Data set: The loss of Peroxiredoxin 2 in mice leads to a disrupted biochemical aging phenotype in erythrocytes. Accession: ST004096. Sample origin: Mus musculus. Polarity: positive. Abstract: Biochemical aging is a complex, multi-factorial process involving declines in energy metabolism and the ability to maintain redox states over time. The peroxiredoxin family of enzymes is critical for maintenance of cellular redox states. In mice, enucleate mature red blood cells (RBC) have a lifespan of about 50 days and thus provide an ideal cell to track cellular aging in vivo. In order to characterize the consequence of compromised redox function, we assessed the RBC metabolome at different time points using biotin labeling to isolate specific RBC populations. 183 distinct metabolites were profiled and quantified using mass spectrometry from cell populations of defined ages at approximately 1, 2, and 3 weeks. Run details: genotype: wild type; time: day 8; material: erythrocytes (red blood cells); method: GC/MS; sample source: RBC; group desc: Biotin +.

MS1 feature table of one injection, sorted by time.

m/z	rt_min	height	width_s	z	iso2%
190.2	15.25	9.6e4	5	-	-
129.2	15.25	8.9e4	1	-	-
428.7	15.25	5.9e4	4	-	-
132.2	15.26	8.0e4	5	-	-
176.2	15.26	6.4e4	2	-	-
69.1	15.26	7.8e4	3	-	-
131.2	15.26	7.5e4	6	-	-
96.7	15.26	7.2e4	3	-	-
249.1	15.26	1.1e5	10	-	-
203.1	15.27	7.7e4	3	-	-
313.2	15.27	6.9e4	2	-	-
338.2	15.27	6.2e4	2	-	-
205.0	15.27	1.9e5	4	-	-
165.1	15.27	1.1e5	1	-	-
219.1	15.27	1.0e5	2	-	-
189.2	15.27	9.5e4	2	-	-
91.1	15.27	6.3e4	2	-	-
430.1	15.28	1.4e5	4	-	-
279.7	15.28	1.3e5	2	-	-
503.1	15.28	1.1e5	2	-	-
294.9	15.28	7.0e4	2	-	-
414.7	15.28	1.2e5	1	-	-
179.2	15.28	1.1e5	1	-	-
103.1	15.28	9.9e4	1	-	-
121.1	15.28	9.0e4	2	-	-
87.1	15.28	7.4e4	2	-	-
195.2	15.29	1.0e5	1	-	-
251.1	15.29	9.9e4	1	-	-
253.0	15.29	1.4e5	2	-	-
145.7	15.29	1.0e5	3	-	-
178.1	15.29	8.3e4	1	-	-
278.7	15.29	6.5e4	3	-	-
324.0	15.29	6.1e4	2	-	-
117.1	15.30	7.8e4	3	-	-
398.9	15.30	6.6e4	5	-	-
431.1	15.30	1.0e5	3	-	-
89.0	15.30	7.8e4	2	-	-
59.3	15.30	6.8e4	3	-	-
119.0	15.31	1.3e5	6	-	-
163.1	15.31	9.5e4	2	-	-
324.8	15.31	1.7e5	2	-	-
116.8	15.31	9.1e4	4	-	-
57.0	15.31	6.1e4	2	-	-
190.1	15.31	9.5e4	2	-	-
415.0	15.31	8.7e4	2	-	-
329.1	15.31	7.3e4	5	-	-
428.6	15.31	7.1e4	1	-	-
162.7	15.32	9.3e4	2	-	-
284.2	15.32	7.6e4	3	-	-
323.8	15.32	7.3e4	1	-	-
416.1	15.32	6.4e4	2	-	-
295.2	15.32	1.1e5	4	-	-
338.9	15.33	8.0e4	5	-	-
130.7	15.33	7.3e4	2	-	-
311.1	15.33	6.6e4	1	-	-
340.2	15.33	1.2e5	4	-	-
399.3	15.33	6.6e4	2	-	-
239.1	15.34	1.4e5	1	-	-
315.0	15.34	6.8e4	6	-	-
344.0	15.34	8.6e4	4	-	-
278.3	15.34	6.3e4	3	-	-
279.2	15.34	1.3e5	1	-	-
489.1	15.34	6.9e4	5	-	-
220.1	15.34	6.4e4	3	-	-
205.7	15.35	2.4e5	4	-	-
266.1	15.35	1.2e5	2	-	-
134.3	15.35	1.1e5	2	-	-
190.3	15.35	1.0e5	2	-	-
55.1	15.35	7.4e4	8	-	-
339.9	15.35	6.1e4	3	-	-
313.1	15.36	8.2e4	1	-	-
339.3	15.36	8.0e4	3	-	-
194.1	15.36	1.1e5	3	-	-
118.4	15.37	8.7e4	1	-	-
324.2	15.37	6.6e4	2	-	-
402.2	15.38	6.6e4	1	-	-
328.1	15.38	1.2e5	3	-	-
71.1	15.38	6.7e4	6	-	-
91.1	15.38	6.5e4	1	-	-
117.1	15.39	8.3e4	4	-	-
71.9	15.39	1.5e5	1	-	-
324.5	15.39	7.7e4	2	-	-
503.0	15.39	6.2e4	2	-	-
430.2	15.39	1.3e5	4	-	-
279.9	15.39	1.3e5	2	-	-
278.8	15.39	6.8e4	2	-	-
398.8	15.40	6.7e4	4	-	-
489.3	15.40	6.2e4	2	-	-
204.2	15.40	1.2e5	1	-	-
121.2	15.40	6.2e4	2	-	-
105.0	15.41	6.5e4	1	-	-
323.2	15.41	6.2e4	2	-	-
219.2	15.41	7.9e4	2	-	-
176.1	15.41	6.6e4	2	-	-
415.1	15.41	1.5e5	5	1	-
253.1	15.41	1.4e5	2	-	-
205.2	15.42	2.5e5	4	-	-
203.8	15.42	6.8e4	2	-	-
66.0	15.42	6.2e4	2	-	-
401.1	15.42	1.2e5	3	-	-
251.0	15.42	1.1e5	4	-	-
284.2	15.42	6.0e4	2	-	-
163.0	15.43	9.0e4	4	-	-
339.0	15.43	7.5e4	1	-	-
85.1	15.43	6.0e4	4	-	-
177.1	15.43	1.6e5	6	-	-
357.2	15.43	1.1e5	2	-	-
354.5	15.43	1.1e5	2	-	-
279.4	15.43	9.2e4	4	-	-
204.4	15.43	1.0e5	2	-	-
97.1	15.43	8.4e4	2	-	-
132.5	15.44	1.5e5	5	-	-
190.4	15.44	1.2e5	4	-	-
96.8	15.44	8.9e4	5	-	-
119.2	15.45	1.0e5	1	-	-
489.2	15.45	7.4e4	4	-	-
416.1	15.45	6.4e4	1	-	-
219.2	15.45	9.1e4	1	-	-
268.1	15.45	7.2e4	3	-	-
97.1	15.46	1.0e5	1	-	-
145.2	15.46	9.1e4	2	-	-
218.9	15.46	7.5e4	5	-	-
89.0	15.46	7.2e4	1	-	-
105.1	15.47	7.4e4	1	-	-
120.9	15.47	6.6e4	1	-	-
255.2	15.47	6.5e4	2	-	-
149.0	15.47	1.3e5	2	-	-
313.1	15.47	1.0e5	3	-	-
195.2	15.47	9.7e4	1	-	-
339.3	15.47	9.5e4	3	-	-
416.8	15.48	6.7e4	3	-	-
132.0	15.48	8.0e4	2	-	-
131.3	15.49	8.2e4	2	-	-
249.1	15.49	1.3e5	7	-	-
398.9	15.49	9.7e4	2	-	-
87.1	15.49	8.8e4	2	-	-
117.1	15.49	8.3e4	5	-	-
254.1	15.49	7.0e4	1	-	-
220.4	15.50	6.4e4	2	-	-
81.1	15.50	6.0e4	2	-	-
118.8	15.50	1.0e5	3	-	-
149.2	15.51	1.3e5	1	-	-
203.7	15.51	1.1e5	2	-	-
77.0	15.51	8.8e4	1	-	-
103.2	15.51	8.4e4	2	-	-
295.2	15.51	7.4e4	5	-	-
503.3	15.51	6.7e4	1	-	-
315.1	15.51	7.0e4	2	1	-
326.1	15.51	1.2e5	2	-	-
356.1	15.51	1.2e5	3	-	-
222.2	15.51	7.2e4	7	-	-
415.3	15.52	8.8e4	1	-	-
197.1	15.52	1.3e5	7	-	-
339.4	15.52	7.6e4	2	-	-
416.0	15.52	6.2e4	3	-	-
135.1	15.53	2.0e5	8	-	-
340.2	15.53	1.2e5	10	-	-
176.2	15.53	8.2e4	5	-	-
324.1	15.53	7.5e4	5	-	-
89.1	15.53	8.2e4	4	-	-
295.0	15.53	7.9e4	2	-	-
279.4	15.53	1.0e5	2	-	-
131.0	15.53	1.0e5	7	-	-
268.1	15.53	9.8e4	5	-	-
219.2	15.53	8.2e4	2	-	-
220.3	15.53	8.1e4	1	-	-
105.0	15.53	6.3e4	3	-	-
280.3	15.54	2.0e5	5	-	-
190.0	15.54	7.7e4	4	-	-
189.1	15.55	7.8e4	2	-	-
115.2	15.55	7.1e4	3	-	-
339.0	15.56	9.0e4	6	-	-
87.1	15.56	6.1e4	3	-	-
121.2	15.56	6.4e4	3	-	-
237.0	15.56	6.2e4	1	-	-
329.2	15.56	6.5e4	2	-	-
430.1	15.57	1.2e5	4	-	-
431.1	15.57	1.1e5	2	-	-
401.1	15.57	9.3e4	1	-	-
284.3	15.57	7.4e4	2	-	-
328.9	15.58	6.4e4	3	-	-
195.1	15.58	9.4e4	6	-	-
252.9	15.58	8.4e4	3	-	-
269.1	15.58	8.0e4	3	-	-
120.1	15.58	6.5e4	3	-	-
133.5	15.59	9.4e4	2	-	-
91.1	15.59	7.8e4	4	-	-
399.0	15.59	7.0e4	6	-	-
95.2	15.59	6.5e4	2	-	-
489.2	15.59	8.4e4	2	-	-
248.7	15.59	6.6e4	2	-	-
129.1	15.60	8.2e4	1	-	-
329.1	15.60	7.1e4	1	-	-
131.1	15.60	1.0e5	5	-	-
204.1	15.60	9.8e4	4	-	-
96.9	15.61	1.1e5	2	-	-
219.2	15.61	7.8e4	2	-	-
203.4	15.61	7.5e4	2	-	-
87.9	15.61	6.9e4	2	-	-
324.0	15.61	6.4e4	3	-	-
121.0	15.61	6.3e4	3	-	-
295.1	15.61	7.5e4	3	-	-
250.0	15.61	6.8e4	4	-	-
223.1	15.62	7.9e4	3	-	-
428.6	15.62	7.6e4	4	-	-
165.1	15.63	8.4e4	2	-	-
202.9	15.63	7.6e4	3	-	-
329.2	15.63	7.2e4	2	-	-
416.1	15.63	7.8e4	1	-	-
326.1	15.63	1.2e5	8	-	-
279.8	15.63	1.0e5	2	-	-
279.0	15.63	9.8e4	2	-	-
339.2	15.63	8.5e4	2	-	-
205.1	15.64	2.3e5	8	-	-
105.1	15.64	6.3e4	3	-	-
134.2	15.64	1.1e5	4	-	-
195.1	15.65	8.5e4	1	-	-
327.6	15.65	8.5e4	2	-	-
431.0	15.65	7.6e4	2	-	-
202.3	15.65	7.1e4	1	-	-
338.6	15.65	6.8e4	4	-	-
254.1	15.65	6.7e4	1	-	-
219.0	15.65	6.4e4	2	-	-
344.1	15.65	6.1e4	1	-	-
266.3	15.66	1.3e5	2	-	-
204.5	15.66	1.2e5	3	-	-
357.2	15.67	7.7e4	1	-	-
203.3	15.67	6.1e4	2	-	-
313.1	15.68	9.3e4	2	-	-
102.9	15.68	8.1e4	2	-	-
132.2	15.68	8.9e4	5	-	-
278.6	15.68	7.8e4	1	-	-
503.3	15.68	6.9e4	2	1	-
209.9	15.68	6.3e4	3	-	-
375.2	15.68	6.3e4	2	-	-
310.9	15.68	6.1e4	5	-	-
252.0	15.68	6.0e4	3	-	-
430.1	15.69	1.6e5	2	1	-
96.9	15.69	8.6e4	2	-	-
324.5	15.69	1.1e5	1	-	-
203.7	15.69	1.0e5	3	-	-
284.1	15.69	6.7e4	3	-	-
317.2	15.69	6.6e4	1	-	-
277.8	15.69	6.2e4	4	-	-
117.6	15.69	6.0e4	2	-	-
121.1	15.70	6.8e4	2	-	-
280.2	15.70	2.0e5	5	-	-
264.6	15.71	6.8e4	2	-	-
145.9	15.71	1.0e5	2	-	-
65.9	15.71	7.3e4	2	-	-
345.1	15.71	6.9e4	1	-	-
178.0	15.71	6.2e4	4	-	-
71.8	15.71	1.4e5	4	-	-
103.1	15.71	9.4e4	2	-	-
277.3	15.71	6.1e4	3	-	-
103.0	15.72	7.3e4	2	-	-
339.0	15.72	8.7e4	4	-	-
269.2	15.72	8.3e4	1	-	-
91.1	15.72	7.5e4	4	-	-
119.1	15.73	1.6e5	4	-	-
179.1	15.73	1.0e5	2	-	-
54.7	15.73	7.4e4	2	-	-
279.0	15.73	7.1e4	2	-	-
356.1	15.73	1.2e5	5	-	-
431.1	15.73	9.3e4	4	-	-
189.2	15.73	9.0e4	3	-	-
503.4	15.73	7.7e4	2	1	-
313.1	15.73	7.0e4	1	-	-
250.1	15.73	6.3e4	5	-	-
312.2	15.73	6.3e4	1	-	-
146.5	15.73	2.3e5	2	-	-
325.9	15.73	1.4e5	2	-	-
251.1	15.73	1.2e5	3	-	-
148.9	15.73	1.1e5	3	-	-
401.0	15.73	9.9e4	1	-	-
489.3	15.74	6.2e4	2	-	-
204.5	15.75	1.9e5	2	-	-
131.2	15.75	7.5e4	4	-	-
162.7	15.75	8.5e4	3	-	-
81.2	15.75	6.6e4	3	-	-
93.1	15.75	6.0e4	1	-	-
248.7	15.76	9.3e4	2	-	-
203.1	15.76	7.9e4	3	-	-
71.3	15.76	7.4e4	3	-	-
87.1	15.76	6.3e4	4	-	-
265.1	15.77	2.1e5	26	-	-
415.0	15.77	1.5e5	4	1	-
190.3	15.77	1.2e5	2	-	-
134.1	15.77	8.2e4	2	-	-
315.1	15.77	6.4e4	2	-	-
222.7	15.77	6.3e4	3	-	-
204.1	15.77	1.1e5	2	-	-
220.2	15.77	8.9e4	3	-	-
136.0	15.77	6.1e4	1	-	-
205.8	15.78	2.6e5	4	-	-
311.1	15.78	6.9e4	3	-	-
297.1	15.78	6.0e4	1	-	-
176.8	15.78	7.5e4	2	-	-
145.1	15.78	6.4e4	2	-	-
417.2	15.78	6.2e4	1	-	-
129.1	15.78	6.0e4	2	-	-
56.2	15.78	6.0e4	3	-	-
324.4	15.79	1.2e5	1	-	-
195.2	15.79	9.3e4	1	-	-
103.2	15.79	7.3e4	1	-	-
121.0	15.79	6.1e4	4	-	-
249.1	15.80	1.7e5	3	-	-
340.2	15.80	1.5e5	3	-	-
131.2	15.80	9.8e4	3	-	-
115.2	15.80	7.9e4	4	-	-
78.1	15.80	6.1e4	2	-	-
239.1	15.80	1.3e5	3	-	-
249.4	15.80	7.0e4	1	-	-
178.7	15.81	6.5e4	1	-	-
196.8	15.81	1.1e5	2	-	-
344.0	15.81	7.8e4	3	-	-
279.7	15.81	6.6e4	1	-	-
197.4	15.81	6.0e4	1	-	-
205.3	15.82	2.2e5	4	-	-
222.2	15.82	8.6e4	3	-	-
96.5	15.82	1.7e5	2	-	-
339.6	15.82	1.1e5	2	-	-
503.3	15.82	9.3e4	1	-	-
95.4	15.82	7.3e4	2	-	-
354.0	15.83	6.1e4	1	-	-
328.1	15.83	1.4e5	1	-	-
204.5	15.83	1.0e5	4	-	-
326.2	15.83	9.1e4	5	-	-
252.3	15.83	6.4e4	1	-	-
417.2	15.83	6.0e4	1	-	-
103.0	15.84	8.5e4	5	-	-
179.1	15.84	9.3e4	3	-	-
190.2	15.84	8.3e4	2	-	-
357.3	15.85	8.7e4	3	-	-
121.0	15.85	6.4e4	3	-	-
401.0	15.85	8.2e4	2	-	-
284.1	15.85	8.1e4	6	-	-
280.3	15.86	1.5e5	2	-	-
327.4	15.87	1.7e5	1	-	-
340.6	15.87	2.4e5	2	-	-
77.1	15.87	7.4e4	2	-	-
144.9	15.87	6.6e4	1	-	-
81.1	15.88	6.2e4	4	-	-
279.2	15.88	9.8e4	2	-	-
431.1	15.89	9.7e4	2	-	-
97.1	15.89	8.3e4	2	-	-
430.3	15.89	7.0e4	2	-	-
193.9	15.89	6.1e4	2	-	-
179.2	15.89	6.0e4	2	-	-
222.2	15.89	7.4e4	5	-	-
130.8	15.89	6.9e4	3	-	-
326.0	15.90	1.4e5	6	-	-
269.1	15.90	7.4e4	2	-	-
249.3	15.90	1.1e5	4	-	-
96.7	15.90	1.1e5	4	-	-
134.9	15.90	1.1e5	1	-	-
264.7	15.90	9.0e4	3	-	-
344.1	15.90	7.0e4	3	-	-
324.3	15.90	6.7e4	3	-	-
266.1	15.90	9.7e4	6	-	-
263.2	15.91	6.3e4	1	-	-
87.1	15.91	6.2e4	1	-	-
402.0	15.91	6.1e4	2	-	-
248.5	15.92	7.0e4	3	-	-
223.1	15.92	8.4e4	2	-	-
129.2	15.92	7.7e4	5	-	-
132.5	15.93	1.3e5	2	-	-
268.1	15.93	1.1e5	6	-	-
146.0	15.93	7.9e4	4	-	-
239.0	15.93	7.3e4	4	1	-
149.1	15.93	1.5e5	1	1	-
250.1	15.93	6.7e4	6	-	-
329.2	15.93	6.4e4	2	-	-
354.4	15.93	6.2e4	2	-	-
266.7	15.93	1.4e5	2	-	-
220.5	15.93	7.4e4	2	-	-
252.5	15.93	6.4e4	3	-	-
204.0	15.94	7.4e4	4	-	-
211.1	15.94	7.1e4	1	-	-
295.2	15.94	9.7e4	1	-	-
71.2	15.94	6.9e4	5	-	-
416.0	15.95	1.2e5	2	-	-
69.0	15.95	6.0e4	4	-	-
205.2	15.95	2.4e5	8	-	-
280.3	15.95	1.7e5	6	-	-
248.7	15.95	8.7e4	2	-	-
255.1	15.95	7.7e4	2	-	-
176.4	15.95	7.3e4	6	-	-
96.8	15.96	7.8e4	1	-	-
414.2	15.96	6.5e4	1	-	-
120.0	15.96	6.5e4	3	-	-
264.8	15.96	1.3e5	1	-	-
77.0	15.96	6.8e4	2	-	-
132.1	15.96	6.6e4	4	-	-
417.2	15.96	6.6e4	1	-	-
340.1	15.97	1.1e5	2	-	-
57.2	15.97	6.4e4	3	-	-
81.2	15.97	6.0e4	1	-	-
195.1	15.97	9.0e4	2	-	-
134.1	15.98	8.2e4	4	-	-
